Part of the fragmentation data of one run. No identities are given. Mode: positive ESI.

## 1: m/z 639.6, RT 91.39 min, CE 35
621.5 (100), 389.2 (58), 407.0 (45), 611.4 (27), 435.4 (15), 387.1 (14), 565.3 (14), 371.0 (14), 579.2 (11), 427.1 (11), 499.7 (8), 337.1 (8), 387.9 (8), 577.7 (7), 411.4 (7), 622.4 (7), 189.2 (6), 249.2 (6), 630.5 (6), 481.4 (6), 323.2 (6), 549.5 (6), 585.8 (6), 541.7 (6), 311.3 (6), 373.2 (5), 365.3 (5), 402.6 (5), 201.0 (5), 475.4 (5), 393.3 (5), 361.1 (5), 602.2 (4), 219.0 (4), 553.2 (4), 382.9 (4)

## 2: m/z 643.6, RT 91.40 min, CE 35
625.5 (100), 626.4 (78), 383.4 (49), 573.4 (40), 539.3 (40), 608.0 (39), 558.6 (37), 385.3 (36), 554.5 (34), 471.2 (33), 353.3 (33), 553.5 (32), 311.1 (29), 599.0 (29), 335.4 (29), 607.1 (28), 581.3 (26), 600.3 (23), 375.3 (23), 233.3 (23), 527.9 (23), 595.5 (23), 365.3 (22), 644.0 (22), 495.3 (20), 514.1 (19), 336.5 (19), 506.2 (19), 325.2 (18), 355.2 (18), 295.2 (17), 204.0 (17), 239.2 (17), 381.3 (16), 615.7 (16), 570.5 (16)

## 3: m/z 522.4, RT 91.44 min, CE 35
184.1 (100), 504.4 (58), 505.1 (2)

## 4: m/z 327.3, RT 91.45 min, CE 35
310.2 (100), 309.3 (9), 282.3 (8), 250.1 (7), 228.2 (7), 214.2 (5), 292.3 (4), 128.9 (3), 213.1 (3), 200.1 (3), 143.0 (3), 249.2 (3), 300.3 (2), 155.9 (2), 311.1 (2), 141.1 (2), 110.9 (2)

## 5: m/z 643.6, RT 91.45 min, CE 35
625.2 (100), 335.3 (79), 569.6 (63), 336.7 (62), 607.2 (60), 469.5 (56), 597.4 (53), 626.3 (51), 513.4 (48), 583.7 (46), 602.0 (44), 457.5 (40), 372.2 (37), 437.3 (36), 611.8 (34), 267.2 (32), 511.1 (29), 595.9 (28), 455.0 (28), 401.3 (27), 481.2 (24), 369.2 (24), 600.6 (24), 511.9 (23), 337.3 (22), 458.5 (22), 391.1 (21), 347.5 (21), 643.7 (21), 537.2 (21), 558.5 (19), 509.5 (18), 233.1 (18), 555.2 (17), 463.3 (16), 251.1 (16)

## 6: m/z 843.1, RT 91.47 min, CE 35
824.5 (100), 797.1 (83), 281.4 (78), 723.2 (55), 533.4 (39), 334.3 (39), 750.5 (33), 785.6 (26), 344.5 (26), 381.1 (24), 655.9 (23), 784.7 (22), 425.3 (21), 742.3 (19), 796.3 (19), 738.8 (19), 267.5 (19), 571.7 (19), 740.8 (17), 549.4 (17), 431.1 (17), 495.9 (16), 798.5 (16), 414.0 (16), 492.2 (15), 687.5 (14), 825.3 (14), 713.1 (14), 338.5 (14), 696.6 (14), 807.0 (14), 399.7 (13), 417.1 (13), 480.8 (12), 826.6 (12), 768.3 (11)

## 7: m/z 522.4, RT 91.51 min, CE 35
184.0 (100), 504.5 (73), 503.9 (8)

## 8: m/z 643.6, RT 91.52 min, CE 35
625.5 (100), 335.4 (73), 643.8 (53), 626.6 (49), 593.9 (44), 569.5 (42), 551.7 (38), 585.7 (36), 545.2 (29), 608.4 (25), 581.3 (24), 543.3 (23), 269.5 (22), 306.0 (22), 439.4 (21), 367.2 (20), 308.3 (19), 383.3 (19), 471.1 (19), 504.3 (18), 275.0 (18), 587.6 (18), 370.3 (18), 489.6 (17), 309.4 (16), 355.4 (15), 349.7 (14), 337.4 (14), 555.8 (13), 576.9 (13), 567.2 (13), 604.9 (13), 264.2 (13), 346.2 (12), 493.6 (12), 248.2 (12)

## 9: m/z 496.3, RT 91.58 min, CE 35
478.4 (100), 184.1 (33), 479.2 (5)

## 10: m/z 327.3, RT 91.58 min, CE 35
310.2 (100), 282.2 (9), 250.3 (8), 292.2 (6), 249.3 (5), 214.1 (5), 228.1 (4), 129.0 (4), 142.9 (3), 130.0 (2), 170.0 (2)

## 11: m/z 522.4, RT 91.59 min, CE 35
184.0 (100), 504.4 (62), 376.7 (2)

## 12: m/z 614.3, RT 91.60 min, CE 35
572.2 (100), 596.7 (72), 573.2 (42), 597.4 (34), 568.5 (25), 386.7 (21), 442.1 (18), 481.5 (17), 356.4 (16), 416.2 (15), 529.5 (14), 579.3 (14), 564.9 (13), 567.6 (12), 595.6 (11), 578.3 (11), 329.0 (10), 439.4 (10), 379.5 (9), 580.9 (9), 263.1 (9), 351.3 (9), 426.6 (9), 483.4 (8), 301.3 (8), 355.2 (8), 570.5 (8), 447.0 (8), 553.4 (8), 209.3 (8), 547.2 (7), 223.2 (7), 528.4 (7), 457.6 (6), 542.2 (6), 521.3 (6)

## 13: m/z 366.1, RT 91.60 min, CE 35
184.0 (100), 209.1 (53), 320.1 (4), 348.2 (3), 347.2 (2), 356.4 (2)

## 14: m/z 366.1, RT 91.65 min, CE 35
183.9 (100), 209.1 (54), 320.1 (3), 166.0 (2), 347.2 (2)

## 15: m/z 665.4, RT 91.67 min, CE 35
591.3 (100), 647.5 (52), 646.9 (39), 491.2 (24), 608.2 (23), 479.1 (22), 621.4 (22), 399.6 (21), 514.5 (19), 463.0 (19), 523.6 (18), 431.2 (18), 551.2 (18), 633.4 (18), 495.5 (18), 359.3 (16), 605.6 (16), 376.3 (15), 632.5 (15), 571.2 (15), 265.3 (14), 552.4 (14), 255.1 (13), 599.5 (13), 453.5 (13), 471.3 (13), 562.7 (12), 648.4 (12), 517.5 (11), 345.2 (11), 544.5 (11), 593.8 (11), 609.9 (11), 246.2 (11), 520.6 (11), 553.5 (11)

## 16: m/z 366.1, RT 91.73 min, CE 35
183.9 (100), 209.0 (54), 320.2 (3)

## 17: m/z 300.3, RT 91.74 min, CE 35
282.2 (100), 258.2 (12), 239.5 (8), 254.1 (8), 240.1 (7), 198.1 (7), 256.1 (7), 214.1 (5), 180.1 (5), 264.1 (4), 213.2 (4), 197.0 (3), 179.1 (3), 162.0 (2), 212.0 (2), 268.9 (2)

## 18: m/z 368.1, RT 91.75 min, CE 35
185.9 (100), 209.0 (58), 184.0 (10), 184.9 (7), 210.0 (4), 322.1 (4), 211.1 (3), 350.4 (2), 349.2 (2)

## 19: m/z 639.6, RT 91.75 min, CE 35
621.3 (100), 389.4 (86), 407.0 (46), 611.5 (42), 579.7 (22), 371.0 (16), 430.2 (14), 565.4 (13), 205.0 (12), 369.2 (11), 321.4 (10), 509.6 (8), 187.3 (8), 333.4 (8), 609.2 (7), 373.3 (7), 312.1 (7), 353.2 (7), 215.1 (7), 551.4 (7), 303.2 (7), 387.3 (7), 408.2 (6), 361.4 (6), 255.2 (6), 581.4 (6), 249.4 (5), 577.7 (5), 599.4 (5), 591.6 (5), 411.4 (4), 474.1 (4), 465.3 (4), 359.1 (4), 357.3 (4), 435.5 (4)

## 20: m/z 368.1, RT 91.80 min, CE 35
185.9 (100), 209.0 (58), 185.0 (9), 183.9 (8), 210.0 (5), 322.1 (3), 211.1 (3)

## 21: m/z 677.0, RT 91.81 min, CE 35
659.2 (100), 658.2 (100), 285.1 (48), 641.5 (45), 646.4 (42), 640.5 (38), 561.5 (37), 617.6 (36), 531.5 (36), 631.3 (36), 633.5 (35), 455.2 (35), 603.1 (34), 347.4 (34), 313.2 (33), 463.0 (28), 459.3 (28), 207.1 (27), 563.4 (24), 548.6 (24), 479.1 (24), 579.4 (23), 297.1 (23), 396.4 (22), 453.3 (21), 530.5 (21), 475.2 (21), 267.2 (20), 589.5 (20), 369.4 (20), 489.4 (19), 271.4 (19), 377.0 (19), 543.0 (18), 622.5 (18), 289.5 (17)

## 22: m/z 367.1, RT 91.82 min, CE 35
183.9 (100), 209.0 (52), 184.9 (45), 210.1 (37), 186.0 (5), 321.2 (4), 320.1 (3), 349.2 (3), 166.0 (2)

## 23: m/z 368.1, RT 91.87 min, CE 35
185.9 (100), 209.1 (60), 185.1 (17), 184.0 (14), 210.1 (7), 322.2 (3), 211.1 (3)

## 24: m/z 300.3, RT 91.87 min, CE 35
282.2 (100), 198.1 (5), 239.9 (5), 283.3 (4), 258.2 (4), 180.1 (3), 254.3 (3)

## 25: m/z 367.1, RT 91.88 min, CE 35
184.0 (100), 209.0 (49), 184.9 (40), 210.0 (29), 186.0 (4), 320.2 (2), 321.2 (2), 127.9 (2)

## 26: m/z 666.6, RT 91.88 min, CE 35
648.0 (100), 648.7 (64), 606.7 (49), 649.5 (49), 622.0 (33), 613.5 (32), 253.1 (28), 608.6 (25), 536.5 (24), 471.7 (23), 630.3 (21), 472.3 (20), 621.2 (20), 222.9 (19), 548.4 (19), 605.6 (18), 309.4 (17), 556.1 (17), 650.6 (17), 634.7 (16), 520.9 (15), 552.5 (15), 638.4 (14), 624.8 (14), 554.4 (13), 397.4 (13), 426.2 (13), 340.7 (13), 310.3 (12), 313.7 (11), 393.3 (11), 591.5 (11), 282.7 (11), 237.2 (10), 442.4 (10), 372.4 (10)

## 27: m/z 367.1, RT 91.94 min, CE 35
183.9 (100), 209.0 (51), 184.9 (43), 210.1 (30), 321.2 (4), 186.0 (4), 320.0 (3)

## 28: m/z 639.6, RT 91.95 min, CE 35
621.4 (100), 389.3 (59), 407.0 (51), 387.1 (27), 371.3 (23), 622.3 (22), 611.6 (19), 551.3 (18), 369.5 (9), 249.3 (9), 605.1 (8), 349.3 (8), 390.9 (7), 553.6 (7), 535.4 (7), 230.9 (7), 187.3 (7), 579.4 (7), 525.1 (6), 271.2 (6), 360.9 (6), 331.3 (6), 345.4 (6), 536.9 (6), 337.3 (6), 565.8 (6), 581.6 (5), 341.4 (5), 593.4 (5), 423.4 (4), 279.4 (4), 498.9 (4), 317.0 (4), 202.9 (4), 301.1 (4), 205.0 (4)

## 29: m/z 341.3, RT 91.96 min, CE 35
323.2 (100), 305.3 (5), 121.0 (3), 173.0 (3), 247.1 (3), 223.2 (3), 135.1 (3), 295.3 (3), 183.1 (3), 169.0 (3), 186.9 (3), 313.3 (3), 299.2 (2)

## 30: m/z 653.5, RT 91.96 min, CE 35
635.7 (100), 635.0 (10), 619.3 (5), 383.3 (4), 401.3 (4), 593.6 (4), 599.6 (3), 408.9 (3), 425.5 (3), 389.3 (3), 323.3 (3), 387.0 (3), 406.9 (3), 549.6 (2), 595.8 (2)

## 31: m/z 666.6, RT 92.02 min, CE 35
648.4 (100), 553.6 (74), 649.4 (66), 625.1 (47), 623.1 (38), 495.6 (35), 475.7 (34), 344.9 (33), 388.1 (33), 371.0 (30), 311.5 (29), 436.4 (29), 479.3 (28), 557.3 (27), 630.9 (26), 359.5 (25), 531.1 (24), 642.8 (23), 650.9 (23), 327.2 (21), 631.5 (21), 632.6 (21), 474.4 (20), 312.2 (19), 635.0 (18), 622.3 (17), 522.5 (17), 481.9 (17), 336.2 (16), 637.2 (16), 439.6 (16), 258.3 (15), 338.3 (15), 504.3 (15), 605.3 (15), 586.1 (15)

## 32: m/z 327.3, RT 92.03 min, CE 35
310.2 (100), 282.3 (7), 250.2 (6), 214.1 (5), 292.2 (4), 228.1 (4), 249.2 (3), 300.2 (3), 143.0 (3), 128.8 (3), 170.0 (2)

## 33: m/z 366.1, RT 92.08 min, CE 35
183.9 (100), 209.1 (55), 320.2 (3)

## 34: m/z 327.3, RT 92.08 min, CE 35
310.2 (100), 282.2 (9), 214.2 (6), 309.3 (6), 228.2 (5), 250.3 (4), 292.3 (4), 249.2 (4), 143.1 (3), 213.2 (3), 156.0 (3), 227.3 (3), 297.1 (3), 281.4 (3), 128.9 (2), 94.9 (2), 129.9 (2)

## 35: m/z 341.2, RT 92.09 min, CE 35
325.3 (100), 301.3 (5), 249.3 (5), 122.9 (3), 307.3 (3), 109.0 (3), 247.3 (2)

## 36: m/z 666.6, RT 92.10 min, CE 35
648.4 (100), 460.9 (17), 410.1 (16), 450.3 (14), 606.5 (14), 630.2 (13), 535.3 (11), 630.8 (11), 649.6 (11), 476.2 (11), 218.0 (10), 578.4 (10), 599.5 (10), 610.5 (10), 613.1 (9), 592.3 (9), 475.5 (9), 204.8 (9), 590.5 (9), 321.4 (9), 217.1 (8), 540.8 (8), 342.0 (8), 537.6 (7), 395.3 (7), 550.7 (7), 519.3 (7), 642.8 (7), 608.2 (6), 453.1 (6), 479.4 (6), 581.4 (6), 588.6 (6), 563.3 (6), 284.3 (5), 428.3 (5)

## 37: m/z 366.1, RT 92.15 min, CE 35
183.9 (100), 209.0 (53), 320.2 (3), 128.0 (2)

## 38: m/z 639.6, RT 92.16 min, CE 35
621.5 (100), 389.3 (87), 406.8 (41), 387.2 (23), 611.7 (23), 371.3 (23), 593.5 (12), 373.2 (12), 553.3 (10), 221.3 (10), 555.1 (10), 309.2 (9), 565.1 (8), 603.5 (8), 622.5 (8), 403.2 (8), 205.0 (8), 407.6 (8), 579.5 (7), 608.1 (7), 369.4 (6), 521.4 (6), 317.2 (5), 449.3 (5), 483.6 (5), 269.3 (5), 423.4 (5), 345.3 (5), 413.1 (5), 238.9 (5), 218.9 (5), 537.4 (4), 551.9 (4), 331.2 (4), 344.4 (4), 388.5 (4)

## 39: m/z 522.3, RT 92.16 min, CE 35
504.5 (100), 184.1 (81), 505.3 (49), 381.3 (29), 503.4 (23), 464.2 (10), 362.0 (6), 222.1 (6), 491.3 (5), 435.3 (5), 335.5 (5), 240.1 (5), 462.7 (5), 378.2 (5), 162.7 (4), 217.9 (4), 247.2 (4), 427.3 (4), 215.0 (4), 478.6 (4), 266.5 (4), 309.4 (4), 465.4 (4), 468.1 (3), 448.5 (3), 276.3 (3), 159.4 (3), 286.9 (3), 494.3 (3), 420.4 (3), 458.9 (3), 317.6 (3), 320.4 (3), 249.8 (2), 407.6 (2), 297.5 (2)

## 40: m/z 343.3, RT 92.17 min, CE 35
325.2 (100), 301.3 (6), 249.2 (5), 307.2 (4), 137.0 (3), 109.0 (3), 174.9 (3), 297.3 (3), 123.0 (3), 255.1 (2), 110.9 (2)

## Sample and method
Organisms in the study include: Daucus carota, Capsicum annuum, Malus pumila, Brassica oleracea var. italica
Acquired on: LTQ-FT (Thermo Fisher Scientific)
Sample: organism: Fragaria x ananassa; tissue: fruit; isolate: KDRI2022_SE62_KP015
Dataset: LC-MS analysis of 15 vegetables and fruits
